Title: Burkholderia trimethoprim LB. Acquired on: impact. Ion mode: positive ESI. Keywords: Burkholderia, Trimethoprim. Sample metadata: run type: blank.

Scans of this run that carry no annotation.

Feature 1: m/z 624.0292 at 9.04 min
269.935   19
289.943   29
331.955   31
351.959   27
393.971   47
413.977   39
415.973   38
455.987   37
475.993   33
477.989   67
540.007   105
558.015   38
622.029   1000
624.038   33

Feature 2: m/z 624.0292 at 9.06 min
125.991   24
269.936   22
289.942   34
331.954   36
351.960   33
353.952   21
393.971   85
413.977   49
415.972   31
455.988   47
475.996   63
477.988   65
540.008   125
558.016   45
622.028   1000
624.029   38

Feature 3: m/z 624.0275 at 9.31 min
125.992   31
269.937   53
289.943   58
290.927   43
291.939   37
311.948   30
329.960   32
331.955   101
333.950   33
351.961   79
353.956   37
373.965   37
393.971   185
395.968   47
413.977   120
415.974   101
455.989   146
457.985   41
475.996   163
476.998   30
477.991   222
478.990   43
540.008   420
541.010   82
558.018   146
559.023   35
622.031   1000
624.036   35

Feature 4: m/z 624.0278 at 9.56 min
125.991   22
269.938   21
289.944   28
290.926   22
331.952   35
351.960   33
393.970   75
413.978   41
415.970   46
455.987   39
475.993   35
477.988   93
540.005   120
558.015   32
622.028   1000
624.034   34

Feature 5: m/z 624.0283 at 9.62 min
125.991   23
289.943   27
290.928   25
331.953   50
351.961   27
393.970   63
413.976   36
415.972   30
455.986   40
475.994   51
477.988   65
540.006   116
558.019   40
622.028   1000

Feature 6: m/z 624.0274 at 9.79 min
125.991   16
245.936   19
289.942   25
290.928   22
331.953   41
351.961   43
393.970   63
413.977   33
415.977   31
455.989   41
475.992   43
477.989   75
540.007   105
558.019   44
622.029   1000
624.035   42

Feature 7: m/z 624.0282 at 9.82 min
269.940   20
289.943   23
331.952   43
393.969   51
413.975   49
415.971   41
455.987   28
475.994   43
477.990   59
540.007   109
558.016   47
622.028   1000
624.031   22

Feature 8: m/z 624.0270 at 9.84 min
331.954   48
393.969   52
413.975   33
415.971   38
455.986   57
475.995   60
477.989   63
540.007   114
622.029   1000
624.036   43

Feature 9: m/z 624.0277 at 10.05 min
125.992   29
289.942   36
331.953   48
333.950   30
393.971   74
413.977   39
415.972   37
455.986   35
475.994   60
477.990   62
540.005   106
558.017   45
622.028   1000
624.032   39

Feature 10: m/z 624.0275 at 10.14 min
269.936   26
331.952   37
351.959   49
393.969   61
413.976   32
455.987   49
475.990   39
477.991   63
540.007   105
558.020   42
622.028   1000

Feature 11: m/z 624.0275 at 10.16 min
125.991   23
186.963   16
248.979   14
269.936   26
287.949   28
289.944   35
311.945   19
331.954   54
333.949   18
351.959   33
353.958   17
393.970   65
413.976   40
415.971   36
455.987   47
475.992   50
477.990   74
540.006   105
541.008   24
558.015   44
622.029   1000
624.035   42

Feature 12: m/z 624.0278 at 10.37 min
125.991   23
331.953   53
351.958   39
393.970   81
413.975   41
415.973   27
455.988   38
475.993   56
477.990   53
540.006   145
558.017   35
622.028   1000
624.033   37

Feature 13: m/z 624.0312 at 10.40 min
125.992   31
289.942   25
331.953   35
393.970   51
413.975   41
415.972   29
455.987   43
475.993   38
477.991   53
540.007   104
558.016   47
622.028   1000
624.035   32

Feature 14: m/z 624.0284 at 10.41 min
125.991   28
269.937   33
274.933   17
287.947   20
289.944   37
311.948   23
331.952   46
351.960   26
393.970   61
413.979   35
415.974   41
455.987   60
475.995   46
477.989   63
540.007   109
558.016   60
622.028   1000
624.033   41

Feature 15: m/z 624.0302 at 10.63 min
269.936   24
289.942   21
331.953   43
393.970   54
413.977   31
455.986   33
475.993   39
477.990   59
540.008   105
558.016   37
622.028   1000
624.032   33

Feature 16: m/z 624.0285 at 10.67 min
125.991   28
289.943   31
290.927   31
291.939   29
331.953   58
333.949   28
393.971   81
413.977   47
415.972   50
455.987   44
475.993   58
477.992   77
540.006   135
558.015   58
622.029   1000

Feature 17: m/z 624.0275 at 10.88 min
289.942   28
331.954   42
351.962   23
393.970   65
413.977   36
415.973   29
455.990   38
475.995   41
477.989   45
540.004   111
558.015   35
622.029   1000
624.036   28

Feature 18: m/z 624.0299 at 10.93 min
287.946   24
289.944   28
290.927   25
331.956   61
351.958   32
393.970   62
413.979   41
415.974   27
455.987   52
475.992   64
477.988   68
540.007   106
622.028   1000

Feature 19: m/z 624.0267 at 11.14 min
125.991   21
289.943   34
331.955   38
393.969   45
413.978   31
455.987   45
475.993   37
477.988   48
540.006   107
558.014   41
622.028   1000
624.031   36

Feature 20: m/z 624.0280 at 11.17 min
289.943   47
331.953   49
351.959   34
393.971   65
413.976   42
455.988   55
475.995   45
477.989   84
540.004   128
622.029   1000
624.032   45

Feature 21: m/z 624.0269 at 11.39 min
125.991   24
289.941   26
331.952   42
351.962   28
393.970   51
413.975   39
415.971   30
455.986   37
475.995   47
477.989   68
540.006   129
558.016   45
622.029   1000

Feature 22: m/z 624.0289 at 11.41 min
269.935   32
289.943   36
290.925   32
291.938   33
331.953   42
393.969   78
413.977   56
415.970   46
455.988   54
475.993   52
477.989   70
540.007   128
558.018   34
622.029   1000
624.032   34

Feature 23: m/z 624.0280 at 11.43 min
125.991   30
289.943   31
331.954   44
351.962   34
393.970   64
415.973   29
455.988   34
475.994   51
477.989   64
540.006   111
558.015   38
622.028   1000

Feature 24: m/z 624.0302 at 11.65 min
289.942   24
351.959   27
393.971   59
413.978   36
415.971   36
455.986   45
475.993   51
477.988   52
540.006   118
558.013   29
622.029   1000
624.034   45

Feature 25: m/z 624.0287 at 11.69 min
331.953   44
351.960   28
393.971   47
413.977   48
415.975   37
455.989   49
475.994   61
477.991   66
540.008   112
558.015   54
622.028   1000
624.030   39

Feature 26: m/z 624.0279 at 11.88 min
269.937   22
289.942   33
331.953   35
351.959   36
393.970   73
413.976   22
415.969   36
455.987   52
475.991   42
477.990   51
540.006   117
541.013   28
558.015   49
622.028   1000

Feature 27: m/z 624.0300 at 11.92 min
125.991   24
269.936   27
290.927   28
331.955   56
351.960   34
393.970   75
413.979   52
415.973   46
455.989   51
475.996   69
477.990   71
540.007   135
558.014   30
622.029   1000

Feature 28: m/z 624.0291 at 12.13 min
269.936   30
290.927   24
331.954   43
393.971   64
413.976   41
455.987   40
475.994   54
477.991   56
540.006   101
558.016   50
622.028   1000
624.031   45

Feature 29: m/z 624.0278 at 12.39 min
125.992   34
269.937   29
289.944   30
331.953   46
351.962   44
393.970   70
413.977   39
415.972   48
455.989   45
475.994   52
477.991   63
540.004   143
558.018   41
622.028   1000
624.032   31

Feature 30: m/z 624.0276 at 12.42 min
351.960   41
393.971   57
413.978   33
455.986   28
475.993   37
477.992   41
540.005   110
558.020   47
622.028   1000
624.034   36

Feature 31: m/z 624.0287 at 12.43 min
125.990   24
289.941   39
331.953   55
351.959   34
393.970   66
413.978   37
455.986   58
475.993   61
477.990   62
540.006   125
558.017   27
622.029   1000
624.030   48

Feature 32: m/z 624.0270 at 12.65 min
289.942   28
331.954   39
351.961   28
393.970   47
413.974   36
415.970   37
455.988   39
475.995   51
477.989   61
540.006   121
558.016   43
622.029   1000

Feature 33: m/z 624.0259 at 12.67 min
269.938   25
289.942   38
331.953   51
351.960   38
393.970   56
413.976   52
415.972   38
455.988   55
475.993   58
477.990   68
540.007   105
558.016   46
622.028   1000
624.035   37

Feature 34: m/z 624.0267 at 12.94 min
125.990   36
289.945   33
331.952   45
333.950   31
393.972   68
413.973   29
415.973   34
455.986   30
475.994   30
477.990   56
540.004   112
541.006   25
558.015   54
622.028   1000
624.034   48

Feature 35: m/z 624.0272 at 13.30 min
289.942   28
331.953   33
393.970   44
413.975   45
415.971   30
455.989   28
475.994   55
477.990   52
540.006   105
558.014   38
622.029   1000
624.033   34

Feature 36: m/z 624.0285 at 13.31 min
125.991   25
289.942   34
331.952   46
393.969   62
413.975   35
415.972   33
455.988   36
475.994   39
477.987   45
540.005   114
558.018   40
622.029   1000
624.034   41

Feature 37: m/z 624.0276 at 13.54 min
290.925   31
331.954   41
351.962   34
393.970   65
413.975   49
415.972   45
455.985   42
475.996   49
477.988   62
540.006   109
558.018   43
622.029   1000

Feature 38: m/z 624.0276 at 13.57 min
125.992   24
289.942   32
331.953   32
353.954   27
393.971   61
413.975   40
415.971   38
455.987   50
475.994   52
477.989   77
540.007   119
541.011   24
558.016   43
622.029   1000
624.035   37

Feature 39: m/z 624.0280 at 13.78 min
269.936   29
287.947   26
289.942   29
331.953   32
351.959   46
393.971   73
413.977   52
415.975   31
455.989   39
475.992   59
477.990   68
540.007   126
541.010   30
558.018   38
622.028   1000
624.035   33

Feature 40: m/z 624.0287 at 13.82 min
125.991   25
289.941   32
329.958   22
331.954   33
351.962   28
393.970   60
413.976   43
415.971   24
455.989   40
475.993   50
477.988   72
540.007   105
622.028   1000
624.035   49

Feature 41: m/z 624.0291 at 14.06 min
125.991   23
269.935   28
393.970   64
413.977   32
415.972   35
455.991   51
475.997   60
477.990   57
540.005   121
558.017   37
622.028   1000

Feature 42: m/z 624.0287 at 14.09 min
269.937   22
331.954   27
351.957   26
393.971   62
413.979   37
415.972   35
455.988   47
475.992   50
477.991   62
540.007   127
558.018   45
622.028   1000
624.036   30

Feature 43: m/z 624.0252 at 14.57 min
289.944   46
331.954   34
351.959   33
393.971   48
413.980   37
415.973   26
455.988   43
475.993   42
477.989   62
540.005   114
558.015   51
622.029   1000
624.031   33

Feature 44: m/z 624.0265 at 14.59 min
287.945   25
331.952   26
351.959   31
393.970   83
413.978   38
415.973   29
455.987   45
475.995   62
477.989   64
540.006   128
558.017   41
622.028   1000
624.031   41

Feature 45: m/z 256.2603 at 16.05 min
74.061   42
88.076   113
102.091   54
256.263   1000

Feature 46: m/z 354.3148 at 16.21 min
75.026   327
77.005   361
85.047   281
89.042   57
97.047   202
97.101   63
99.062   554
101.042   272
103.057   65
111.062   100
113.078   316
117.072   293
127.094   71
129.073   133
131.089   140
143.087   54
147.083   83
295.282   230
313.291   623
314.295   177
331.302   1000
332.305   226
333.304   67
349.315   82
354.318   381

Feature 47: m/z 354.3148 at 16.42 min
75.026   318
77.005   270
83.086   49
85.046   177
89.041   57
95.016   43
97.046   173
97.102   51
99.062   396
101.041   219
103.057   60
111.062   105
113.077   234
115.057   76
117.072   188
127.093   57
129.072   107
131.088   133
147.083   62
295.281   150
296.284   49
313.291   592
314.294   100
331.302   1000
332.305   232
333.303   50
349.314   101
354.319   430

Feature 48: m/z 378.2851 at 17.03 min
112.028   212
378.288   1000

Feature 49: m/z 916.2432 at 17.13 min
378.289   1000
378.791   475
379.292   99
379.791   36
557.442   643
557.943   437
558.445   160
558.945   56

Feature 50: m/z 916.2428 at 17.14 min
378.289   1000
378.791   462
379.293   91
379.796   33
557.444   596
557.945   421
558.446   152
558.947   52
736.599   65
737.098   45

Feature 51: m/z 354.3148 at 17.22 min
75.026   373
77.005   237
85.046   173
89.042   72
97.046   185
97.101   75
99.062   473
101.042   258
103.057   49
111.063   98
113.078   309
115.057   47
117.073   203
129.072   94
131.089   111
147.083   58
295.281   189
313.291   517
314.293   131
331.302   1000
332.305   235
349.314   73
354.318   425
